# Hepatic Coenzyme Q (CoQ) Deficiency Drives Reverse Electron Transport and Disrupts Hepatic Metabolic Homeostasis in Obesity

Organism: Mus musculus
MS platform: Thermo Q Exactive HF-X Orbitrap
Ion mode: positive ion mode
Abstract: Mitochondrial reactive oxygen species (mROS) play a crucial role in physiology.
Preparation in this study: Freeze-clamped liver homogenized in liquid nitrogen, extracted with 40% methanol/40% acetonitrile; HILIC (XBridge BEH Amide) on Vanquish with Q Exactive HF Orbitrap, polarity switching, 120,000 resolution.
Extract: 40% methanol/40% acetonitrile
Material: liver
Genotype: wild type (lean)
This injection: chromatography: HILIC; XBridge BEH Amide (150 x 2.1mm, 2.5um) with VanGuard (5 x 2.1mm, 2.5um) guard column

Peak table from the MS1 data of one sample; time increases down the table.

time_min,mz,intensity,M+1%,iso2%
7.26,131.047,1.1e5,-,-
7.26,245.045,1.0e5,-,-
7.26,147.110,9.1e4,-,-
7.26,147.045,7.4e4,-,-
7.26,189.010,4.8e4,-,-
7.26,692.186,4.7e4,67,-
7.26,129.996,3.8e4,-,-
7.26,147.013,3.5e4,-,-
7.26,169.099,2.9e4,-,-
7.26,483.179,2.9e4,-,-
7.26,356.058,2.4e4,-,-
7.26,122.097,2.4e4,-,-
7.26,216.063,2.1e4,-,-
7.26,292.103,1.9e4,-,-
7.26,196.155,1.9e4,-,-
7.29,148.073,2.3e5,-,-
7.29,524.134,1.5e5,38,-
7.29,440.109,1.5e5,29,-
7.29,331.093,1.4e5,23,-
7.29,203.139,1.3e5,-,-
7.29,505.161,1.0e5,22,-
7.29,267.027,1.0e5,-,-
7.29,176.128,9.3e4,-,-
7.29,170.056,8.6e4,-,-
7.29,268.012,8.3e4,-,-
7.29,236.916,7.9e4,-,-
7.29,267.134,7.8e4,-,-
7.29,611.168,7.6e4,41,-
7.29,477.162,7.6e4,-,-
7.29,437.100,7.5e4,-,-
7.29,129.066,5.7e4,-,-
7.29,376.042,4.6e4,-,-
7.29,544.093,4.6e4,-,-
7.29,513.143,4.3e4,-,-
7.29,516.152,4.1e4,-,-
7.29,221.111,3.8e4,-,-
7.29,203.034,3.5e4,-,-
7.29,270.010,3.3e4,-,-
7.29,263.017,3.3e4,-,-
7.29,161.985,3.0e4,-,-
7.29,310.113,2.8e4,-,-
7.29,543.117,2.8e4,-,-
7.29,293.146,2.7e4,-,-
7.29,667.195,2.7e4,-,-
7.29,297.991,2.4e4,-,-
7.29,269.883,2.3e4,-,-
7.29,103.975,2.2e4,-,-
7.29,234.912,2.2e4,-,-
7.31,521.126,2.2e5,19,-
7.31,345.231,1.9e5,-,-
7.31,208.998,1.8e5,-,-
7.31,353.075,1.7e5,14,-
7.31,695.194,1.5e5,27,-
7.31,207.014,1.5e5,-,-
7.31,689.177,1.5e5,21,-
7.31,499.144,1.3e5,26,-
7.31,608.160,1.0e5,39,-
7.31,210.997,8.9e4,-,-
7.31,443.117,6.4e4,33,-
7.31,354.060,5.5e4,-,-
7.31,262.129,5.1e4,-,-
7.31,605.152,4.2e4,-,-
7.31,252.023,2.6e4,-,-
7.31,124.037,2.5e4,-,-
7.31,683.160,2.3e4,-,-
7.31,451.099,2.3e4,-,-
7.31,712.144,2.1e4,-,-
7.31,365.106,2.0e4,-,-
7.31,257.073,1.8e4,-,-
7.33,252.144,1.7e5,-,-
7.33,130.024,1.0e5,-,-
7.33,162.993,9.2e4,-,-
7.33,220.895,8.8e4,-,-
7.33,192.888,8.8e4,-,-
7.33,194.886,8.1e4,-,-
7.33,360.202,5.8e4,-,-
7.33,168.006,5.7e4,-,-
7.33,85.029,5.0e4,-,-
7.33,250.025,4.5e4,-,-
7.33,147.012,4.4e4,-,-
7.33,527.645,4.3e4,-,-
7.33,146.949,3.7e4,-,-
7.33,205.130,3.0e4,-,-
7.33,169.019,3.0e4,-,-
7.33,435.078,2.9e4,-,-
7.33,689.679,2.7e4,-,-
7.33,289.008,2.7e4,-,-
7.33,745.168,2.6e4,-,-
7.33,289.993,2.6e4,-,-
7.33,206.067,2.0e4,-,-
7.33,129.969,1.9e4,-,-
7.35,147.109,1.1e5,-,-
7.35,130.022,6.8e4,-,-
7.35,381.073,6.4e4,-,-
7.35,222.893,6.3e4,-,-
7.35,375.057,4.6e4,-,-
7.35,171.993,3.2e4,-,-
7.35,246.998,2.9e4,-,-
7.35,187.004,2.1e4,-,-
7.35,295.098,2.1e4,-,-
7.35,207.006,2.1e4,-,-
7.35,549.125,1.9e4,-,-
7.38,213.022,1.6e5,-,-
7.38,267.885,7.9e4,-,-
7.38,100.076,6.0e4,-,-
7.38,225.016,5.2e4,-,-
7.38,164.991,4.0e4,-,-
7.38,326.844,3.8e4,-,-
7.38,172.989,3.6e4,-,-
7.38,96.081,2.3e4,-,-
7.38,157.134,2.3e4,-,-
7.38,328.139,2.2e4,-,-
7.38,465.056,2.2e4,-,-
7.38,80.050,2.1e4,-,-
7.40,253.015,7.8e4,-,-
7.40,616.194,7.2e4,-,-
7.40,464.118,5.5e4,-,-
7.40,476.307,3.8e4,-,-
7.40,426.161,3.1e4,-,-
7.40,318.986,2.1e4,-,-
7.40,543.107,1.8e4,-,-
7.42,358.368,5.0e4,-,-
7.42,175.108,4.6e4,-,-
7.42,302.160,2.8e4,-,-
7.42,189.998,1.9e4,-,-
7.44,705.247,1.2e5,-,-
7.44,86.097,4.5e4,-,-
7.44,470.125,3.9e4,-,-
7.44,464.108,2.6e4,-,-
7.44,128.071,2.1e4,-,-
7.46,322.030,1.4e5,-,-
7.46,316.175,1.1e5,-,-
7.46,442.126,6.4e4,-,-
7.46,451.990,6.1e4,-,-
7.46,343.004,3.2e4,-,-
7.46,197.130,2.7e4,-,-
7.46,263.135,1.8e4,-,-
7.48,356.078,2.0e5,-,-
7.48,125.000,1.7e5,-,-
7.48,362.095,1.7e5,-,-
7.48,361.059,1.6e5,-,-
7.48,302.074,1.4e5,-,-
7.48,316.163,1.3e5,-,-
7.48,537.697,1.2e5,-,-
7.48,665.746,1.2e5,-,-
7.48,198.974,1.1e5,-,-
7.48,449.991,8.3e4,-,-
7.48,363.057,7.3e4,-,-
7.48,378.060,7.2e4,-,-
7.48,408.965,7.0e4,-,-
7.48,410.963,6.0e4,-,-
7.48,336.049,5.7e4,-,-
7.48,240.181,5.6e4,-,-
7.48,559.177,5.2e4,-,-
7.48,258.338,4.5e4,-,-
7.48,342.067,3.0e4,-,-
7.48,324.056,2.9e4,-,-
7.48,71.074,2.8e4,-,-
7.48,285.179,2.8e4,-,-
7.48,286.918,2.7e4,-,-
7.48,241.100,2.6e4,-,-
7.48,161.130,2.5e4,-,-
7.48,616.228,2.5e4,-,-
7.48,134.097,2.0e4,-,-
7.48,195.073,1.9e4,-,-
7.50,336.087,2.0e5,-,-
7.50,130.159,8.9e4,-,-
7.50,185.959,4.9e4,-,-
7.50,281.089,4.7e4,-,-
7.50,360.124,4.4e4,-,-
7.50,86.097,4.3e4,-,-
7.50,90.527,3.7e4,-,-
7.50,342.113,2.8e4,-,-
7.50,253.239,2.6e4,-,-
7.50,219.048,2.2e4,-,-
7.50,211.181,1.9e4,-,-
7.53,247.129,7.9e4,-,-
7.53,324.846,7.6e4,-,-
7.53,111.092,6.8e4,-,-
7.53,322.848,6.2e4,-,-
7.53,278.938,3.2e4,-,-
7.53,171.113,2.8e4,-,-
7.53,221.138,2.7e4,-,-
7.53,400.117,2.5e4,-,-
7.53,345.002,2.5e4,-,-
7.53,125.108,2.5e4,-,-
7.53,241.156,2.5e4,-,-
7.53,273.921,2.3e4,-,-
7.53,227.176,2.0e4,-,-
7.53,314.147,1.8e4,-,-
7.55,145.014,5.6e4,-,-
7.55,407.117,3.7e4,-,-
7.55,241.030,3.6e4,-,-
7.55,190.119,3.0e4,-,-
7.55,279.102,1.9e4,-,-
7.55,126.022,1.8e4,-,-
7.57,233.150,1.5e5,-,-
7.57,144.066,2.3e4,-,-
7.57,229.034,2.3e4,-,-
7.59,191.154,5.2e4,-,-
7.59,274.975,1.9e4,-,-
7.62,220.106,8.0e4,-,-
7.62,244.932,4.9e4,-,-
7.62,204.018,3.1e4,-,-
7.62,247.982,2.2e4,-,-
7.62,261.110,2.0e4,-,-
7.62,271.943,1.9e4,-,-
7.62,326.935,1.8e4,-,-
7.64,150.014,1.3e5,-,-
7.64,154.134,6.8e4,-,-
7.64,144.928,5.7e4,-,-
7.64,88.040,3.8e4,-,-
7.64,255.978,3.0e4,-,-
7.64,286.943,2.7e4,-,-
7.64,205.972,2.7e4,-,-
7.64,306.049,2.2e4,-,-
7.64,159.996,2.1e4,-,-
7.66,268.893,3.6e4,-,-
7.66,274.910,3.6e4,-,-
7.66,171.996,2.7e4,-,-
7.66,226.000,2.5e4,-,-
7.68,202.922,7.8e4,-,-
7.71,304.139,1.9e5,13,-
7.71,290.160,6.2e4,-,-
7.71,130.087,4.1e4,-,-
7.71,144.066,1.8e4,-,-
7.73,276.144,1.0e5,-,-
7.73,145.015,4.1e4,-,-
7.73,282.009,2.9e4,-,-
7.73,397.124,2.5e4,-,-
7.75,120.066,9.6e4,-,-
7.75,245.107,6.4e4,-,-
7.75,189.087,4.7e4,-,-
7.75,221.019,3.8e4,-,-
7.75,186.088,3.6e4,-,-
7.75,336.013,3.5e4,-,-
7.75,295.037,3.5e4,-,-
7.75,250.941,3.5e4,-,-
7.75,315.985,3.3e4,-,-
7.75,283.084,3.2e4,-,-
7.75,401.214,2.6e4,-,-
7.75,337.143,2.4e4,-,-
7.75,334.137,2.4e4,-,-
7.75,304.939,2.4e4,-,-
7.75,381.957,2.1e4,-,-
7.75,315.087,2.1e4,-,-
7.75,342.030,2.0e4,-,-
7.75,164.930,1.9e4,-,-
7.77,359.125,1.7e5,-,-
7.77,497.065,1.3e5,-,-
7.77,195.003,1.3e5,-,-
7.77,475.083,1.2e5,-,-
7.77,453.101,1.2e5,-,-
7.77,176.993,1.1e5,-,-
7.77,136.062,1.0e5,-,-
7.77,254.019,9.7e4,-,-
7.77,430.162,8.8e4,-,-
7.77,431.119,8.5e4,-,-
7.77,495.148,8.4e4,-,-
7.77,281.048,6.7e4,-,-
7.77,254.010,5.7e4,-,-
7.77,220.956,5.7e4,-,-
7.77,275.992,5.4e4,-,-
7.77,314.031,5.2e4,-,-
7.77,98.985,4.3e4,-,-
7.77,173.021,3.7e4,-,-
7.77,289.072,3.1e4,-,-
7.77,252.940,3.0e4,-,-
7.77,172.072,3.0e4,-,-
7.77,501.199,2.8e4,-,-
7.77,469.066,2.7e4,-,-
7.77,198.974,2.2e4,-,-
7.77,457.161,2.0e4,-,-
7.77,252.078,1.9e4,-,-
7.80,407.111,1.6e5,17,-
7.80,365.106,9.4e4,15,-
7.80,386.125,8.3e4,-,-
7.80,288.144,6.7e4,-,-
7.80,447.051,6.3e4,-,-
7.80,264.097,5.0e4,-,-
7.80,400.036,5.0e4,-,-
7.80,400.133,4.9e4,35,-
7.80,242.115,4.6e4,-,-
7.80,291.155,3.9e4,-,-
7.80,250.074,3.6e4,-,-
7.80,276.001,3.6e4,-,-
7.80,423.085,3.2e4,-,-
7.80,330.098,3.1e4,-,-
7.80,449.049,2.8e4,-,-
7.80,263.056,2.6e4,-,-
7.80,535.983,2.0e4,-,-
7.80,287.092,2.0e4,-,-
7.80,395.196,1.8e4,-,-
7.80,83.086,1.8e4,-,-
7.80,274.023,1.8e4,-,-
7.80,288.916,1.8e4,-,-
7.82,172.061,1.4e5,-,-
7.82,302.160,5.9e4,-,-
7.82,378.151,5.7e4,-,-
7.82,422.018,4.1e4,-,-
7.82,261.077,2.6e4,-,-
7.82,263.038,2.2e4,-,-
7.82,381.079,2.2e4,-,-
7.84,248.095,1.0e5,-,-
7.84,239.014,8.9e4,-,-
7.84,239.002,6.4e4,-,-
7.84,293.084,5.0e4,-,-
7.84,234.035,4.4e4,-,-
7.84,134.081,3.7e4,-,-
7.84,429.093,2.9e4,-,-
7.84,379.023,2.3e4,-,-
7.91,324.988,9.0e4,-,-
7.91,303.006,8.3e4,-,-
7.91,198.008,8.3e4,-,-
7.91,346.970,6.1e4,-,-
7.91,217.155,5.5e4,-,-
7.91,238.984,4.8e4,-,-
7.91,318.971,3.9e4,-,-
7.91,284.927,3.6e4,-,-
7.91,296.989,3.2e4,-,-
7.91,340.954,2.8e4,-,-
7.91,218.955,2.6e4,-,-
7.91,219.990,2.5e4,-,-
7.91,156.981,2.4e4,-,-
7.91,176.092,2.0e4,-,-
7.93,179.035,1.9e5,-,-
7.93,224.972,1.1e5,-,-
7.93,290.944,5.2e4,-,-
7.93,279.039,4.8e4,-,-
7.93,383.116,4.3e4,-,-
7.93,219.027,3.7e4,-,-
7.93,348.086,3.2e4,-,-
7.93,260.966,3.2e4,-,-
7.93,324.920,2.7e4,-,-
7.93,300.958,2.6e4,-,-
7.93,380.946,2.2e4,-,-
7.93,259.010,2.1e4,-,-
7.93,372.319,1.9e4,-,-
7.93,390.891,1.9e4,-,-
7.95,322.107,1.4e5,15,-
7.95,148.061,1.3e5,-,-
7.95,265.116,6.0e4,-,-
7.95,335.125,4.8e4,-,-
7.95,344.089,3.5e4,-,-
7.95,152.949,2.7e4,-,-
7.95,205.170,2.6e4,-,-
7.95,369.213,2.6e4,-,-
7.97,194.079,3.6e4,-,-
7.97,360.150,2.3e4,-,-
8.01,220.067,3.9e4,-,-
8.01,157.084,2.5e4,-,-
8.01,113.071,2.4e4,-,-
8.01,215.126,1.9e4,-,-
8.04,214.059,6.4e4,-,-
8.04,320.170,4.4e4,-,-
8.04,304.139,2.1e4,-,-
8.06,155.043,1.5e5,-,-
8.06,177.025,7.4e4,-,-
8.06,199.007,2.5e4,-,-
8.06,574.095,1.9e4,-,-
8.06,273.167,1.9e4,-,-
8.09,168.946,9.5e4,-,-
8.09,87.056,4.4e4,-,-
8.09,276.192,3.8e4,-,-
8.09,318.900,3.2e4,-,-
8.09,175.083,2.0e4,-,-
8.09,116.035,1.9e4,-,-
8.09,250.892,1.8e4,-,-
8.11,288.144,1.4e5,16,-
8.11,144.928,6.8e4,-,-
8.11,274.910,6.2e4,-,-
8.11,99.532,2.3e4,-,-
8.13,134.081,5.4e4,-,-
8.13,116.071,4.5e4,-,-
8.13,326.935,3.2e4,-,-
8.13,350.897,2.8e4,-,-
8.13,98.061,2.4e4,-,-
8.15,786.165,1.6e5,29,-
8.15,308.098,7.0e4,-,-
8.15,310.904,5.5e4,-,-
8.15,370.072,2.9e4,-,-
8.15,146.948,2.0e4,-,-
8.15,374.858,1.9e4,-,-
8.17,326.108,1.1e5,16,-
8.17,290.087,1.1e5,-,-
8.17,268.893,8.1e4,-,-
8.17,348.090,6.1e4,-,-
8.17,357.213,5.4e4,-,-
8.17,334.865,3.2e4,-,-
8.17,278.908,2.6e4,-,-
8.17,344.880,2.2e4,-,-
8.17,297.202,2.2e4,-,-
8.17,449.337,1.9e4,-,-
8.17,296.918,1.8e4,-,-
8.20,202.922,1.3e5,-,-
8.20,204.940,1.1e5,-,-
8.20,244.932,9.3e4,-,-
8.20,286.943,4.1e4,-,-
8.20,340.160,3.8e4,-,-
8.20,198.037,3.7e4,-,-
